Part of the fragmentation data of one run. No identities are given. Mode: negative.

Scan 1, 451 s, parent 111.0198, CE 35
72.9159  64; 79.9279  66; 79.9569  75; 111.0195  100

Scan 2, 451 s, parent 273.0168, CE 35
61.9880  78; 92.9952  41; 98.0423  32; 142.9916  45; 169.0077  100

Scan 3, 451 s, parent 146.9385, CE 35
61.9881  100

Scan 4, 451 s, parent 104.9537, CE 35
50.0393  77; 51.1166  77; 63.1295  82; 65.4844  74; 74.4624  93; 83.1105  87; 89.6070  90; 93.1661  100

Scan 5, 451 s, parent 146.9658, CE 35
61.9881  100

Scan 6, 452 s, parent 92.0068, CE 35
60.2051  100; 66.6896  87; 69.8240  83; 75.6665  89; 77.1937  90

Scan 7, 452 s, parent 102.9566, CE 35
55.8516  84; 56.2164  87; 69.9912  82; 75.9404  100; 98.5687  94

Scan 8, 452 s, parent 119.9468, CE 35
61.9881  100; 65.6191  7; 69.0508  7; 99.5972  7; 104.5586  7

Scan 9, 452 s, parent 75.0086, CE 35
51.3006  21; 52.9777  21; 53.9359  20; 54.4841  23; 55.4242  21; 75.0083  100

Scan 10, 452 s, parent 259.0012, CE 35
61.9881  60; 75.0951  12; 102.9484  81; 146.9380  45; 154.9920  100; 174.9986  63; 191.9468  14; 221.8418  18

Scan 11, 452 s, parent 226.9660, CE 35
83.9706  12; 86.9935  14; 92.9954  65; 92.9980  12; 102.9883  31; 130.9832  87; 142.9923  100; 145.0120  13; 158.9780  37; 162.9982  38; 175.9701  11

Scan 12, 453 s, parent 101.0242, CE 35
61.6744  83; 67.3667  97; 83.6418  100

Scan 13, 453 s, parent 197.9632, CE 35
54.8354  3; 56.4848  3; 57.4992  3; 61.9881  100; 68.3294  3; 79.3224  3; 129.9754  6; 146.7739  3

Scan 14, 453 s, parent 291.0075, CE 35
61.9880  28; 72.8978  13; 92.9949  14; 116.9953  20; 149.9801  16; 150.0004  23; 166.9921  71; 172.0212  14; 186.9984  100; 207.0046  25; 210.9823  14

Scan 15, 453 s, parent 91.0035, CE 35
50.7927  99; 52.5650  94; 56.1067  90; 62.2357  94; 68.1080  100; 73.3986  95; 77.6236  93; 79.6282  90

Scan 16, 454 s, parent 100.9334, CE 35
53.0643  89; 53.4683  85; 69.4929  95; 71.3200  89; 96.4589  100

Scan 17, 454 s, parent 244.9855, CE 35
61.9880  12; 68.9953  14; 72.9086  8; 139.8681  7; 154.0766  7; 180.9891  100; 187.1682  7; 202.0340  8

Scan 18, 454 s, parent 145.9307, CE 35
61.9879  100; 65.9939  28; 80.8971  33; 101.9334  45; 113.9416  32

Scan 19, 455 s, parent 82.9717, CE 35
57.8521  100; 58.7262  100; 77.1355  97

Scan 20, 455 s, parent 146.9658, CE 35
61.9881  100

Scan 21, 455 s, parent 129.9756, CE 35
61.9881  100

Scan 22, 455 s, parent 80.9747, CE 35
50.2743  94; 51.0336  100; 66.0607  96; 70.7619  99

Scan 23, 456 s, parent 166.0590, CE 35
54.8878  75; 58.4223  81; 58.7876  74; 64.7542  71; 66.2675  68; 68.5516  74; 74.3019  76; 76.0722  74; 82.3162  68; 88.4191  74; 88.5665  75; 106.3622  77; 129.5302  83; 144.7937  85; 149.9713  93; 150.0003  100

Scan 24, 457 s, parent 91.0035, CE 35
52.6010  74; 52.9470  85; 57.1510  86; 57.5540  82; 64.2121  100; 64.7414  75; 65.9291  74; 69.8024  83; 75.1842  77; 78.0548  71

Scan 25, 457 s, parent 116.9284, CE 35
73.0290  21; 98.9817  5; 99.9255  100; 116.9282  66

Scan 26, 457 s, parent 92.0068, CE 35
50.8929  95; 72.5969  100

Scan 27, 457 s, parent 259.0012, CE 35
61.9835  11; 61.9879  25; 102.9484  51; 146.9380  41; 154.9922  100; 167.1844  10; 174.9985  51; 195.0040  13; 221.8426  16; 231.7639  10

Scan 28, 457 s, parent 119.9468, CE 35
55.3889  6; 61.9881  100; 77.4827  6; 77.7228  6

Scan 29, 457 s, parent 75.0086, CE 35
52.1681  30; 54.8119  31; 54.9940  32; 59.9745  28; 62.8094  33; 75.0083  100

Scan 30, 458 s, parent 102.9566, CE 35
57.8613  96; 60.0799  90; 66.9437  85; 69.8234  75; 82.4126  88; 82.5786  77; 88.5950  94; 95.6924  100

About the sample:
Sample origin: Vibrio cholerae
MS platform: Thermo Fusion Orbitrap
Material: bacterial cells
Method: rp neg
Strain: N16961 background
Run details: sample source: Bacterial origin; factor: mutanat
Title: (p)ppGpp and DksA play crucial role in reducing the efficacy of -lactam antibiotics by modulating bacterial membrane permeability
